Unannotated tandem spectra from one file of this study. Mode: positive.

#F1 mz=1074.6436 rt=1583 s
479.306 [9]  723.492 [33]  724.482 [51]  725.529 [12]  759.614 [13]  830.462 [28]  831.487 [100]  832.520 [22]  961.874 [9]  962.675 [28]  1003.655 [21]  1047.677 [12]  1057.592 [25]  1058.616 [14]

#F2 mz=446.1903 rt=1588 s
328.214 [6]  330.207 [17]  331.292 [3]  411.223 [4]  429.262 [100]  430.290 [23]

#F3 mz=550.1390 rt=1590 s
387.166 [8]  389.187 [6]  429.182 [15]  430.234 [9]  436.346 [8]  488.829 [9]  489.953 [6]  505.218 [8]  506.302 [9]  531.190 [27]  532.242 [20]  533.235 [13]  539.932 [6]  548.607 [100]

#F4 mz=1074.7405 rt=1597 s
479.372 [17]  610.448 [13]  723.444 [62]  724.492 [24]  758.485 [15]  830.490 [100]  831.526 [44]  961.628 [25]  962.670 [18]  1002.648 [17]  1003.665 [12]  1046.692 [12]  1056.618 [18]  1057.767 [10]

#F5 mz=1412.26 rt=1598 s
739.512 [26]  1014.767 [31]  1118.653 [42]  1159.436 [45]  1164.569 [34]  1248.477 [26]  1350.785 [46]  1366.481 [26]  1367.680 [45]  1379.704 [48]  1392.828 [33]  1393.942 [100]  1394.938 [35]  1395.755 [41]

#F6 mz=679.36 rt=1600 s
426.201 [38]  457.129 [30]  507.395 [65]  527.225 [100]  549.149 [37]  564.396 [28]  588.176 [33]  597.031 [37]  618.354 [27]  634.250 [35]  647.918 [27]  660.242 [80]  661.201 [77]  662.277 [94]

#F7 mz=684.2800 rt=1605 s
407.202 [38]  466.818 [31]  527.237 [59]  528.273 [27]  543.211 [18]  556.272 [17]  564.279 [17]  566.442 [18]  568.450 [19]  569.469 [17]  640.343 [23]  665.287 [80]  666.347 [100]  667.310 [41]

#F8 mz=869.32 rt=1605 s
525.500 [10]  526.188 [19]  527.308 [96]  592.377 [11]  688.207 [32]  705.108 [18]  706.323 [58]  707.354 [18]  740.540 [12]  808.142 [100]  809.307 [30]  810.219 [18]  850.367 [62]  851.424 [49]

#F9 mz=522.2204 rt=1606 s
180.127 [64]  359.302 [24]  401.078 [48]  402.126 [29]  433.249 [23]  460.967 [34]  462.040 [38]  477.286 [26]  478.306 [43]  479.269 [22]  503.408 [62]  504.281 [94]  505.215 [100]  514.469 [28]

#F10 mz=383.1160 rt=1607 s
202.061 [74]  203.149 [100]  364.222 [4]  365.292 [4]  366.271 [10]

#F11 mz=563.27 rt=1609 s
400.263 [12]  433.044 [13]  434.325 [13]  443.378 [17]  447.429 [12]  449.274 [23]  480.809 [17]  518.182 [27]  532.290 [14]  544.275 [50]  545.248 [68]  546.257 [100]  547.148 [17]  552.899 [18]

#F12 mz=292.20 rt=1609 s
118.104 [100]  119.036 [3]  140.059 [3]  175.118 [33]  176.099 [2]  222.124 [4]  247.110 [4]  248.151 [3]  273.253 [8]  274.228 [3]  275.214 [24]  276.242 [2]

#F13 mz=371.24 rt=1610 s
118.101 [18]  241.203 [7]  242.233 [3]  250.185 [21]  254.182 [100]  280.146 [3]  281.144 [9]  282.072 [3]  297.086 [6]  325.275 [3]  326.225 [5]  352.244 [15]  353.218 [24]  354.210 [10]

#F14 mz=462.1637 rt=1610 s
140.161 [5]  285.161 [13]  303.342 [10]  305.215 [9]  336.337 [6]  345.254 [6]  365.322 [6]  393.381 [6]  403.140 [8]  420.414 [5]  421.082 [5]  445.212 [47]  446.263 [100]  447.236 [55]

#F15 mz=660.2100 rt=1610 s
407.007 [21]  529.469 [16]  530.297 [18]  531.315 [32]  539.242 [17]  542.980 [15]  544.309 [50]  597.115 [17]  598.401 [15]  615.329 [59]  641.384 [100]  642.391 [78]  643.292 [40]  650.152 [21]

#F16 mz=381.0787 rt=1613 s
140.177 [5]  201.249 [18]  202.205 [100]  203.184 [5]  219.037 [6]  251.263 [4]  289.687 [5]  306.876 [4]  326.226 [5]  337.254 [5]  350.293 [4]  362.298 [13]  363.154 [13]  364.107 [12]

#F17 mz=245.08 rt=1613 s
118.116 [18]  148.178 [10]  158.136 [12]  172.136 [21]  185.146 [32]  189.232 [22]  198.981 [20]  200.144 [62]  209.263 [13]  214.023 [11]  226.136 [53]  227.176 [100]  228.249 [54]  235.968 [14]

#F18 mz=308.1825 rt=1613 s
175.184 [35]  247.257 [26]  248.236 [21]  261.312 [18]  262.243 [24]  263.182 [54]  264.251 [15]  265.269 [18]  266.275 [15]  277.257 [15]  289.084 [100]  290.131 [80]  291.239 [52]  292.281 [15]

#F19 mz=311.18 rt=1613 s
179.146 [7]  210.267 [31]  211.221 [7]  213.177 [11]  226.268 [8]  239.058 [6]  247.187 [7]  264.259 [9]  266.120 [6]  274.192 [18]  275.117 [6]  292.214 [100]  293.198 [63]  294.282 [11]

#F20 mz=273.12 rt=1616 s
156.068 [100]  182.100 [7]  183.089 [15]  191.212 [2]  192.150 [5]  200.112 [4]  201.127 [18]  213.150 [5]  226.270 [2]  228.149 [3]  254.194 [6]  255.181 [12]  263.258 [3]  264.140 [12]

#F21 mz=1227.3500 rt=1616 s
885.441 [19]  1022.388 [24]  1036.919 [18]  1096.591 [19]  1181.469 [18]  1182.174 [17]  1183.493 [20]  1184.714 [17]  1191.103 [21]  1207.274 [34]  1208.389 [84]  1209.773 [100]  1210.633 [25]  1212.757 [23]

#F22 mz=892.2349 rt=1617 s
387.324 [29]  549.235 [65]  607.239 [23]  689.243 [26]  706.348 [19]  731.357 [28]  771.355 [24]  777.348 [24]  833.367 [20]  848.425 [22]  872.420 [58]  873.438 [87]  874.402 [100]  875.425 [49]

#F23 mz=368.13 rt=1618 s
140.129 [3]  155.094 [3]  203.156 [4]  205.172 [3]  252.259 [3]  278.293 [7]  307.150 [5]  323.305 [3]  349.218 [11]  350.260 [100]  351.270 [23]  352.336 [3]

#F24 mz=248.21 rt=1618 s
118.109 [100]  129.116 [3]  130.151 [5]  131.120 [30]  189.239 [4]  201.150 [2]  204.227 [2]  219.122 [2]  229.142 [13]  230.272 [29]  231.251 [5]

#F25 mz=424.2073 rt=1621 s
232.254 [7]  233.252 [13]  234.288 [2]  250.246 [27]  251.317 [60]  372.255 [7]  373.254 [2]  390.209 [4]  391.316 [5]  407.286 [31]  408.312 [100]  409.209 [11]

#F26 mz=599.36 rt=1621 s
301.239 [17]  436.416 [14]  451.323 [17]  467.270 [14]  469.331 [25]  483.293 [27]  484.427 [16]  485.331 [32]  554.215 [52]  555.450 [15]  568.384 [15]  580.327 [100]  581.363 [74]  582.321 [29]

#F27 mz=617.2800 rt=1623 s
374.244 [19]  470.220 [21]  471.155 [18]  497.219 [19]  557.256 [57]  558.078 [26]  572.268 [27]  573.465 [20]  574.338 [22]  587.549 [21]  598.242 [77]  599.300 [100]  600.258 [69]  601.405 [20]

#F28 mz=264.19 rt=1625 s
150.043 [14]  183.210 [12]  191.141 [12]  203.097 [15]  205.102 [11]  206.216 [24]  220.083 [12]  235.022 [23]  245.184 [67]  246.093 [100]  247.151 [85]  255.105 [18]  255.823 [31]  262.073 [32]

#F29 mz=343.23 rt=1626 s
162.078 [24]  180.136 [26]  228.133 [12]  229.170 [19]  254.248 [12]  272.115 [12]  283.199 [22]  284.217 [19]  298.234 [11]  306.136 [15]  324.226 [100]  325.232 [60]  326.204 [49]  333.990 [22]

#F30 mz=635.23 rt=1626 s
365.094 [52]  515.373 [25]  519.380 [24]  521.348 [29]  590.371 [20]  591.252 [26]  598.226 [18]  599.297 [21]  616.348 [85]  617.293 [100]  618.373 [34]  619.295 [18]  625.133 [29]  626.093 [25]

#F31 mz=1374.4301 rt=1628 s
869.377 [26]  1041.121 [37]  1106.315 [41]  1120.626 [26]  1311.993 [44]  1328.304 [28]  1329.704 [39]  1338.996 [29]  1344.585 [30]  1352.066 [36]  1353.494 [44]  1354.621 [50]  1356.536 [100]  1357.471 [66]

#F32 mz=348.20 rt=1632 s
185.216 [93]  227.164 [30]  231.211 [22]  232.264 [25]  257.183 [19]  258.244 [14]  286.989 [15]  303.271 [22]  311.174 [19]  316.997 [13]  318.315 [16]  329.090 [100]  330.170 [80]  331.245 [24]

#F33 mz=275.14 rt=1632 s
154.167 [12]  156.045 [33]  157.143 [49]  158.142 [24]  175.219 [74]  186.097 [11]  214.151 [17]  215.120 [19]  227.993 [37]  229.063 [15]  239.273 [22]  256.209 [78]  257.228 [100]  265.182 [34]

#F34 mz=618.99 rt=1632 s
446.465 [19]  472.095 [15]  489.383 [23]  503.166 [20]  504.274 [16]  547.295 [14]  574.441 [16]  575.345 [14]  600.213 [100]  601.258 [75]  602.345 [52]  603.460 [18]  608.736 [15]  609.682 [23]

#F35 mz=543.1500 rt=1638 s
201.022 [16]  293.143 [19]  301.132 [14]  363.218 [15]  380.939 [22]  409.256 [60]  412.309 [13]  428.388 [14]  444.189 [100]  445.286 [23]  524.355 [41]  525.340 [77]  526.402 [39]  533.756 [13]

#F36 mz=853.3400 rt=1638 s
509.199 [31]  510.313 [38]  527.243 [14]  528.296 [22]  671.600 [35]  672.305 [65]  673.238 [18]  689.303 [24]  690.310 [79]  691.344 [24]  792.169 [100]  793.311 [27]  834.359 [20]  835.400 [17]

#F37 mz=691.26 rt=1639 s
347.177 [21]  348.102 [16]  365.168 [20]  366.181 [20]  509.269 [39]  510.295 [100]  511.226 [26]  527.237 [33]  528.255 [94]  529.266 [20]  630.240 [90]  631.304 [22]  672.371 [48]  673.350 [29]

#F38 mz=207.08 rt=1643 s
118.128 [9]  122.997 [3]  137.162 [4]  146.917 [7]  162.097 [11]  163.148 [2]  176.081 [4]  177.063 [3]  179.113 [4]  184.128 [4]  188.217 [30]  189.105 [100]  190.073 [17]

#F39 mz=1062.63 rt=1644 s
710.542 [15]  723.451 [24]  724.474 [42]  745.648 [13]  816.466 [35]  817.513 [100]  818.508 [29]  831.448 [14]  948.600 [33]  949.549 [16]  989.563 [22]  1033.650 [19]  1043.638 [46]  1044.752 [17]

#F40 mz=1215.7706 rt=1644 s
1036.621 [34]  1085.005 [19]  1095.222 [18]  1097.663 [25]  1125.561 [17]  1171.426 [29]  1172.777 [19]  1192.155 [28]  1196.503 [53]  1197.583 [80]  1198.474 [100]  1199.808 [18]  1203.026 [19]  1206.725 [19]

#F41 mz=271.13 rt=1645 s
182.137 [100]  200.197 [63]  201.147 [20]  210.206 [14]  211.202 [69]  212.219 [27]  213.208 [10]  226.164 [10]  227.157 [11]  228.153 [16]  252.207 [11]  253.191 [83]  254.149 [52]  255.224 [15]

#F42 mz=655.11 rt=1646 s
491.779 [16]  507.299 [14]  508.401 [15]  525.229 [14]  526.236 [17]  539.235 [27]  540.348 [14]  541.334 [30]  596.351 [16]  610.139 [30]  636.319 [100]  637.353 [73]  638.360 [26]  645.096 [25]

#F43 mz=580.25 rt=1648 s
418.219 [14]  434.308 [15]  459.092 [19]  460.198 [22]  465.385 [18]  466.302 [18]  519.229 [19]  535.196 [29]  536.303 [27]  537.244 [21]  544.349 [15]  561.251 [55]  562.148 [100]  563.127 [99]

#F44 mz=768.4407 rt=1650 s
283.146 [19]  445.139 [61]  515.299 [57]  516.265 [20]  539.315 [18]  652.384 [20]  709.304 [18]  723.386 [17]  724.580 [15]  737.183 [17]  749.297 [100]  750.370 [63]  751.355 [43]  758.314 [35]

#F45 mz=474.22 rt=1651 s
311.321 [14]  327.168 [14]  342.192 [12]  344.144 [12]  345.127 [18]  368.093 [11]  384.115 [11]  414.341 [12]  429.366 [18]  430.353 [12]  437.201 [15]  455.258 [100]  456.255 [78]  457.217 [28]

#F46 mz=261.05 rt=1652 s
84.111 [22]  86.031 [10]  147.066 [26]  148.147 [9]  172.069 [8]  173.144 [6]  189.120 [9]  197.233 [18]  224.132 [8]  225.264 [6]  226.286 [9]  242.210 [80]  243.202 [100]  244.261 [64]

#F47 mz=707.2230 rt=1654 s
362.229 [30]  363.238 [48]  526.219 [28]  527.215 [89]  543.149 [62]  558.373 [26]  572.496 [20]  645.358 [20]  660.438 [21]  661.328 [32]  685.445 [29]  686.365 [57]  687.326 [100]  688.312 [58]

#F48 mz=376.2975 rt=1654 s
147.083 [9]  244.171 [10]  258.274 [34]  260.167 [45]  261.208 [14]  285.219 [9]  315.289 [15]  330.220 [12]  331.240 [16]  332.216 [9]  357.263 [100]  358.239 [54]  359.172 [27]  367.038 [13]

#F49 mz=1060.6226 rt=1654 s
463.357 [26]  707.479 [41]  708.484 [80]  709.512 [28]  723.387 [48]  814.514 [28]  815.516 [100]  816.490 [93]  817.544 [31]  946.642 [48]  947.565 [41]  987.633 [26]  1041.719 [40]  1042.644 [28]

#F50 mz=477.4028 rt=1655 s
316.208 [16]  347.254 [12]  348.287 [12]  361.290 [12]  363.342 [17]  387.279 [94]  405.146 [16]  432.207 [21]  433.253 [11]  434.290 [14]  458.277 [100]  459.270 [83]  460.243 [20]  467.504 [26]

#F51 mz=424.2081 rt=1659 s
176.166 [3]  232.213 [20]  233.220 [2]  348.223 [2]  371.248 [10]  389.306 [4]  390.312 [6]  406.322 [32]  407.430 [100]

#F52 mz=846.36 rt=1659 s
549.968 [21]  682.353 [17]  689.304 [17]  699.801 [22]  711.596 [17]  729.630 [26]  731.490 [18]  732.396 [17]  748.493 [17]  802.344 [20]  827.210 [100]  828.268 [74]  829.427 [58]  830.447 [22]

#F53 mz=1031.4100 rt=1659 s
463.295 [57]  527.231 [77]  594.345 [29]  693.519 [52]  707.444 [95]  708.484 [36]  786.556 [100]  787.465 [50]  800.507 [45]  917.561 [49]  958.697 [34]  970.261 [48]  1012.630 [75]  1013.667 [45]

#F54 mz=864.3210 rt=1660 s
689.400 [18]  701.507 [14]  716.249 [15]  734.556 [19]  748.299 [17]  750.439 [17]  801.667 [14]  819.580 [31]  820.374 [21]  833.310 [19]  844.693 [31]  845.501 [100]  846.424 [86]  847.428 [44]

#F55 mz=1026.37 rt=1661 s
851.259 [14]  865.365 [14]  893.652 [16]  894.543 [20]  896.405 [20]  897.410 [25]  980.579 [18]  981.448 [17]  982.481 [18]  1006.855 [26]  1007.523 [88]  1008.486 [100]  1009.443 [33]  1015.642 [17]

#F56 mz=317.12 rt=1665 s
143.103 [7]  196.099 [41]  197.178 [9]  218.188 [9]  226.225 [22]  227.142 [14]  245.210 [13]  270.280 [10]  272.246 [15]  280.248 [17]  282.247 [9]  298.173 [100]  299.274 [63]  300.267 [21]

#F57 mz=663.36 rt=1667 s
441.164 [23]  499.232 [22]  501.231 [36]  527.239 [47]  528.285 [17]  533.318 [25]  543.293 [27]  618.327 [19]  619.300 [23]  620.466 [38]  644.232 [100]  645.253 [63]  646.230 [74]  647.307 [17]

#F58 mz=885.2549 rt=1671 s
542.411 [16]  543.203 [100]  738.296 [6]  754.493 [6]  756.571 [6]  769.302 [6]  770.471 [9]  840.296 [6]  841.333 [11]  842.407 [6]  865.565 [15]  866.500 [21]  867.356 [28]  868.340 [21]

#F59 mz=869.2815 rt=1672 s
525.221 [18]  687.376 [20]  705.242 [38]  737.282 [18]  747.374 [14]  751.463 [19]  752.355 [21]  807.229 [100]  808.356 [35]  822.365 [25]  847.443 [28]  848.422 [53]  849.391 [56]  850.430 [37]

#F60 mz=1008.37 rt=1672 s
324.973 [85]  486.975 [30]  727.365 [20]  761.306 [17]  828.472 [22]  844.392 [17]  862.495 [18]  877.367 [41]  878.504 [34]  988.398 [27]  989.464 [45]  990.492 [100]  991.438 [69]  992.558 [24]

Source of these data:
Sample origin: Bacillus
MS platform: LTQ FT
Study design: Bacterial colonies of many Bacillus and Pseudomonas strains were analysed by nanoDESI MS/MS to build a molecular network of their metabolites. The design compares strains across two genera without treatments.
Material: bacterial colony
Method: nanoDESI LTQ FT
Data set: MS/MS networking guided analysis of molecule and gene cluster families - Figure 1
Accession: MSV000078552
